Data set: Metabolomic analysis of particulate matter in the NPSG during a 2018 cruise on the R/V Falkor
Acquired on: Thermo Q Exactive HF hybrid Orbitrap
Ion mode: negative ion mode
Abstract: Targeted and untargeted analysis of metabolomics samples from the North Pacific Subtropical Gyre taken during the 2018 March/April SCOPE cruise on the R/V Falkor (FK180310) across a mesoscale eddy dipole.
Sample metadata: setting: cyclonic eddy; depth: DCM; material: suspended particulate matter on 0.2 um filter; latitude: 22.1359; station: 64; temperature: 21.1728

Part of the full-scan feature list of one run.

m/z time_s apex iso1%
184.062 994 1.1e5 -
273.135 994 1.1e5 -
184.007 994 9.7e4 -
97.040 995 2.8e5 -
203.093 995 1.5e5 -
134.071 995 1.3e5 -
127.050 995 1.2e5 -
97.065 995 1.2e5 -
60.974 996 1.5e5 -
122.035 998 5.8e5 -
95.024 998 3.6e5 -
107.043 998 3.5e5 -
108.019 998 3.2e5 -
150.030 998 1.5e5 -
100.039 998 1.2e5 -
149.994 998 1.0e5 -
107.024 1000 4.8e5 -
110.035 1000 4.0e5 -
149.046 1000 2.7e5 -
67.029 1000 2.5e5 -
69.008 1000 2.3e5 -
133.040 1000 2.1e5 -
98.035 1000 1.8e5 -
139.050 1000 1.5e5 -
140.046 1000 1.5e5 -
94.004 1000 1.4e5 -
191.056 1000 1.4e5 -
178.062 1000 1.2e5 -
164.082 1000 1.1e5 -
165.077 1000 9.5e4 -
114.935 1001 2.6e5 -
94.963 1001 1.1e5 -
96.008 1002 2.0e5 -
348.870 1002 1.2e5 -
191.975 1003 1.3e5 -
93.008 1004 3.6e5 -
164.046 1004 1.8e5 -
225.089 1004 1.1e5 -
187.097 1004 9.4e4 -
147.067 1005 3.5e5 -
138.066 1005 2.6e5 -
198.078 1005 2.1e5 -
272.924 1005 1.3e5 -
174.940 1005 8.2e4 -
94.913 1007 1.8e5 -
289.130 1007 1.2e5 -
243.124 1007 1.1e5 -
60.870 1008 5.8e5 -
61.009 1008 1.7e5 -
120.056 1009 6.7e5 -
118.040 1009 6.1e5 -
130.040 1009 6.0e5 -
121.051 1009 5.9e5 -
162.067 1009 4.5e5 -
90.009 1009 4.4e5 -
93.008 1009 4.0e5 -
177.077 1009 2.6e5 -
146.071 1009 2.1e5 -
187.062 1009 2.1e5 -
133.059 1009 1.9e5 -
89.013 1009 1.6e5 -
158.035 1009 1.3e5 -
137.940 1009 1.1e5 -
119.060 1009 9.3e4 -
61.017 1010 6.5e5 -
60.967 1010 3.4e5 -
100.039 1010 1.3e5 -
179.057 1010 9.2e4 -
210.078 1011 1.1e5 -
114.019 1012 2.8e5 -
166.061 1012 1.6e5 -
138.030 1012 1.3e5 -
157.086 1012 9.4e4 -
149.962 1012 9.0e4 -
61.008 1013 2.3e5 -
173.104 1014 1.5e5 -
138.019 1014 1.1e5 -
60.974 1017 2.1e5 -
219.088 1017 1.0e5 -
214.933 1018 1.0e5 -
150.959 1019 1.3e5 -
346.872 1021 1.7e5 -
272.925 1021 1.4e5 -
191.975 1021 9.6e4 -
61.036 1021 2.1e5 -
61.009 1021 1.7e5 -
95.979 1022 1.4e5 -
134.960 1022 8.5e4 -
61.002 1024 6.2e5 -
213.149 1024 1.4e5 -
171.067 1026 5.6e5 -
133.984 1026 3.3e5 -
202.073 1026 2.2e5 -
166.061 1026 1.7e5 -
96.911 1026 1.6e5 -
123.019 1026 1.3e5 -
94.029 1026 1.2e5 -
136.076 1026 1.0e5 -
94.992 1026 9.5e4 -
225.089 1026 9.4e4 -
97.065 1027 1.2e5 -
348.870 1027 9.0e4 -
216.089 1028 1.3e5 -
183.067 1028 8.2e4 -
227.363 1029 1.9e5 -
61.010 1029 1.7e5 -
112.039 1029 1.4e5 -
203.093 1029 1.3e5 -
138.030 1029 1.0e5 -
136.051 1030 6.6e5 -
163.062 1030 6.1e5 -
66.009 1030 5.8e5 -
60.869 1030 5.7e5 -
82.029 1030 5.5e5 -
95.024 1030 3.6e5 -
111.055 1030 2.5e5 -
152.046 1030 1.8e5 -
96.056 1030 1.5e5 -
190.073 1030 1.2e5 -
191.056 1030 1.1e5 -
164.046 1031 1.1e5 -
149.962 1031 9.1e4 -
117.055 1032 8.2e4 -
231.088 1032 1.1e5 -
213.089 1032 7.7e4 -
261.913 1033 1.1e5 -
134.960 1033 1.0e5 -
60.967 1034 6.3e5 -
157.051 1035 5.0e5 -
60.870 1035 4.1e5 -
60.979 1035 2.2e5 -
133.040 1035 2.1e5 -
128.034 1035 1.1e5 -
174.067 1035 1.0e5 -
219.088 1036 1.2e5 -
214.933 1037 8.6e4 -
157.015 1038 2.2e5 -
238.949 1038 1.5e5 -
113.060 1038 1.0e5 -
164.939 1038 9.1e4 -
61.027 1039 2.5e5 -
61.037 1039 1.2e5 -
147.029 1039 1.2e5 -
107.037 1039 8.7e4 -
100.039 1040 1.4e5 -
289.129 1040 1.2e5 -
191.975 1041 1.5e5 -
72.008 1041 1.2e5 -
133.059 1041 8.4e4 -
60.869 1042 3.9e5 -
238.892 1042 1.3e5 -
272.924 1043 1.3e5 -
61.017 1043 2.8e5 -
172.976 1043 2.3e5 -
243.124 1044 9.2e4 -
152.046 1045 1.8e5 -
96.911 1045 1.7e5 -
171.102 1045 1.4e5 -
94.029 1045 1.3e5 -
191.056 1045 1.2e5 -
150.030 1045 1.0e5 -
105.935 1045 8.6e4 -
256.947 1047 1.1e5 -
87.019 1048 8.7e4 -
60.967 1049 2.1e5 -
150.959 1049 1.0e5 -
95.024 1050 4.9e5 -
113.035 1050 1.8e5 -
60.974 1050 1.6e5 -
157.086 1050 1.3e5 -
166.054 1051 9.3e4 -
96.976 1051 8.9e4 -
90.009 1053 4.5e5 -
107.043 1053 3.6e5 -
93.008 1053 3.2e5 -
119.024 1053 2.9e5 -
185.082 1053 2.3e5 -
160.051 1053 2.3e5 -
89.013 1053 2.3e5 -
216.089 1053 2.0e5 -
96.056 1053 1.7e5 -
120.019 1053 1.6e5 -
164.046 1053 1.5e5 -
150.030 1053 1.3e5 -
226.054 1053 1.0e5 -
147.029 1053 9.9e4 -
134.981 1054 3.3e5 -
60.870 1055 5.7e5 -
61.017 1055 5.9e5 -
94.992 1055 1.3e5 -
227.361 1055 1.2e5 -
60.976 1056 1.8e5 -
134.960 1056 1.1e5 -
188.954 1056 9.6e4 -
130.040 1057 6.3e5 -
61.027 1057 2.8e5 -
133.059 1057 1.3e5 -
110.024 1057 8.6e4 -
146.035 1058 1.7e5 -
61.009 1058 1.5e5 -
